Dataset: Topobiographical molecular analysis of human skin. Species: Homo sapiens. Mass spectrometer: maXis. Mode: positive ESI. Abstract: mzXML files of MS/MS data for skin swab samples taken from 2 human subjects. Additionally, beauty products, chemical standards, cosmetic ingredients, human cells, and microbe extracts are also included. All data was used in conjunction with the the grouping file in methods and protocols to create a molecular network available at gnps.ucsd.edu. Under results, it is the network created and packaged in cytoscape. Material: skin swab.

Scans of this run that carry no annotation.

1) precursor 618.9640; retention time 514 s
m/z	RelativeIntensity
115.0746	19
117.0918	15
157.1218	63
175.1301	16
215.1634	34
233.1736	31
250.2024	17
261.7056	18
290.7227	28
291.2196	20
319.7439	25
553.3821	23
617.4374	55
618.9585	100

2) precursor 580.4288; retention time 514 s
m/z	RelativeIntensity
115.1105	19
117.0904	11
173.1518	31
231.1936	14
233.1726	10
272.1946	11
568.9333	43
569.4340	51
569.9363	13
571.4101	17
577.4457	76
577.9491	82
578.4498	58
580.4262	100

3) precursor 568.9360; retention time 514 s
m/z	RelativeIntensity
115.1098	23
117.0911	12
173.1520	41
175.1324	14
231.1951	29
233.1712	16
241.2050	10
269.7165	22
270.2200	14
298.7423	15
327.7580	10
347.2731	11
565.9211	19
568.9340	100

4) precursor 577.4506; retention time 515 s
m/z	RelativeIntensity
115.1107	5
117.0900	5
173.1528	10
175.1338	3
231.1942	6
269.7187	6
298.7392	4
327.7580	4
568.9333	32
569.4338	19
569.9365	8
571.4109	7
571.9111	4
577.4464	100

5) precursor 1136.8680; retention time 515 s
m/z	RelativeIntensity
115.1119	8
117.0890	2
153.0940	2
157.1203	2
173.1510	6
231.1939	3
309.2559	2
325.0640	2
553.3796	2
877.4705	2
918.1921	2
1106.8483	2
1119.8314	2
1136.8612	100

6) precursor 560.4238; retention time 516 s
m/z	RelativeIntensity
115.1111	11
117.0905	9
173.1513	18
175.1310	15
203.1642	4
231.1947	7
233.1747	8
291.2162	4
349.2573	6
550.3768	4
553.9294	6
557.4371	100
558.4406	70
558.8855	7

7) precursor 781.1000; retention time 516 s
m/z	RelativeIntensity
115.1106	15
117.0913	9
133.0839	6
173.1526	36
231.1933	19
233.1719	7
281.1972	5
290.2506	5
298.7356	5
356.7836	5
553.3852	6
561.4061	6
772.0844	15
781.0947	100

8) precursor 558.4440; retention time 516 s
m/z	RelativeIntensity
115.1102	20
117.0901	72
173.1528	55
175.1323	63
231.1944	16
233.1742	40
234.1780	13
291.2133	13
338.2282	8
349.2595	7
350.2660	7
407.3033	7
554.8804	11
558.4421	100

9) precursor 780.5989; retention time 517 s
m/z	RelativeIntensity
115.0735	4
115.1095	6
117.0900	5
173.1526	18
174.1532	4
175.1297	4
231.1934	6
233.1703	8
445.3172	5
772.0784	5
772.5889	4
773.0776	5
777.4855	5
780.5925	100

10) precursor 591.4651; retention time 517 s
m/z	RelativeIntensity
117.0911	4
173.1532	6
231.1941	5
569.4292	5
582.9474	16
583.4500	16
583.9467	5
587.9153	9
588.4116	12
588.9131	12
589.3839	6
589.4110	5
589.8807	6
591.4619	100

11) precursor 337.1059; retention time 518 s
m/z	RelativeIntensity
145.0167	5
176.9799	5
288.8772	5
317.1693	5
323.2493	5
335.1822	5
337.1047	100

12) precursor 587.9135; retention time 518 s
m/z	RelativeIntensity
115.1086	7
173.1522	22
231.1952	11
249.0568	6
309.7073	8
539.2700	7
579.3970	42
579.8970	16
580.3957	11
582.9496	15
583.4463	10
584.4050	9
585.4067	7
587.9117	100

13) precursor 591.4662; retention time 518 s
m/z	RelativeIntensity
115.1102	4
117.0901	4
173.1535	5
231.1930	6
569.4317	4
579.8991	6
582.9478	17
583.4513	9
587.9127	4
588.4127	7
588.9087	8
589.3836	6
589.8882	4
591.4626	100

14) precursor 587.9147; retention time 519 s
m/z	RelativeIntensity
115.1123	7
117.0892	7
173.1526	11
174.1571	8
305.0864	6
307.1054	5
338.2232	6
579.3983	21
579.9006	22
580.3992	12
580.9092	5
582.9487	18
583.4508	15
587.9128	100

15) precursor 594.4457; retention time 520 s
m/z	RelativeIntensity
117.0879	6
173.1528	14
231.1953	7
568.9359	5
582.9484	16
583.4498	22
590.8910	11
591.3911	10
591.4618	100
591.8918	12
591.9634	99
592.3945	6
592.4677	55
594.4437	46

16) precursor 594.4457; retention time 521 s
m/z	RelativeIntensity
115.1123	5
173.1528	16
289.2354	5
568.9355	5
571.4106	5
582.9507	10
583.4484	9
590.8890	11
591.3895	11
591.4619	79
591.8912	6
591.9639	100
592.4648	51
594.4420	67

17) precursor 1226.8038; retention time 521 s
m/z	RelativeIntensity
251.0652	5
289.1001	5
465.2054	4
1141.7192	5
1141.8136	100
1142.8148	54
1143.8077	29
1144.8252	17
1145.8392	6
1165.7905	4
1175.7426	5
1176.7670	4
1177.7494	7
1226.7903	39

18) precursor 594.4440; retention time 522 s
m/z	RelativeIntensity
115.1100	10
173.1533	9
231.1938	7
568.9366	9
569.4324	9
582.9476	14
583.4471	16
590.8906	13
591.3908	13
591.4610	88
591.8940	9
591.9633	100
592.4647	57
594.4414	81

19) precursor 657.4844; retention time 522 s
m/z	RelativeIntensity
175.1322	8
233.1717	8
263.2344	22
337.2726	66
338.2774	16
339.2874	100
340.2891	18
355.2794	8
357.2974	10
601.5187	54
602.5216	39
619.5294	55
620.5349	20
638.5383	10

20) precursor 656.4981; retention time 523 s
m/z	RelativeIntensity
157.1204	13
263.2354	13
264.2389	11
337.2721	84
338.2755	22
339.2874	100
340.2902	21
601.5189	77
602.5201	16
619.5292	60
620.5352	24
637.5385	34
638.5406	24
656.4915	60

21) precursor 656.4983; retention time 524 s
m/z	RelativeIntensity
117.0915	6
157.1215	12
215.1600	5
337.2695	8
338.2771	5
339.2878	6
582.4047	14
582.9028	13
583.4009	8
601.5162	5
602.5256	5
647.9796	11
648.4816	11
656.4936	100

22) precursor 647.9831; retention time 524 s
m/z	RelativeIntensity
157.1230	42
158.1218	19
175.1309	31
215.1629	34
273.2025	20
291.2184	19
293.1940	15
319.7403	20
582.4024	66
582.9002	46
583.4053	19
583.9086	17
645.4639	18
647.9813	100

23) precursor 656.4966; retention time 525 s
m/z	RelativeIntensity
99.0791	4
115.0741	3
157.1216	12
215.1628	5
233.1753	4
331.2517	3
582.4010	7
583.4106	3
647.9800	8
648.4842	9
648.9815	4
650.4536	4
650.9529	4
656.4946	100

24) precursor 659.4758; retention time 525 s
m/z	RelativeIntensity
115.0739	6
157.1216	12
158.1242	6
175.1312	6
215.1624	7
582.4000	8
582.9077	8
647.9821	18
648.4818	18
648.9853	6
656.4944	100
656.9956	92
657.4952	49
659.4727	81

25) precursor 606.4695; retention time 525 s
m/z	RelativeIntensity
115.1110	7
117.0911	5
173.1525	16
175.1324	4
231.1964	4
269.7227	6
298.7370	7
568.9327	3
597.9545	26
598.4525	20
598.9554	12
600.4268	7
600.9313	5
606.4688	100

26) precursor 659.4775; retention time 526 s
m/z	RelativeIntensity
117.0896	8
157.1208	18
215.1650	7
233.1756	4
295.1860	4
320.2463	5
647.9774	17
648.4835	15
648.9825	7
650.4629	4
656.4926	95
656.9944	80
657.4955	43
659.4722	100

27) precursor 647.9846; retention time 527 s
m/z	RelativeIntensity
157.1220	59
159.1390	19
175.1315	30
215.1636	27
233.1746	25
273.2057	17
290.7167	37
293.1959	16
389.2891	19
582.3983	37
582.9064	23
611.9133	26
645.4613	18
647.9774	100

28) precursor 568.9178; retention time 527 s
m/z	RelativeIntensity
115.1108	39
117.0898	42
173.1525	100
175.1313	20
214.1538	19
231.1932	53
233.1730	35
241.1986	21
269.7173	57
272.1957	27
289.2343	22
298.7371	40
299.2401	25
327.7584	25

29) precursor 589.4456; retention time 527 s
m/z	RelativeIntensity
115.1106	42
173.1524	100
175.1315	29
231.1941	51
233.1743	33
289.2319	19
291.2158	29
349.2580	19
350.2616	22
407.2991	18
579.3952	22
582.9445	43
583.4500	18
587.9105	80

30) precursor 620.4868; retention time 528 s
m/z	RelativeIntensity
115.1098	3
173.1542	7
185.1182	4
231.1929	4
233.1719	5
608.9138	5
611.9649	5
612.4763	7
612.9702	7
616.9305	13
617.4293	9
617.9304	7
618.4352	9
620.4818	100
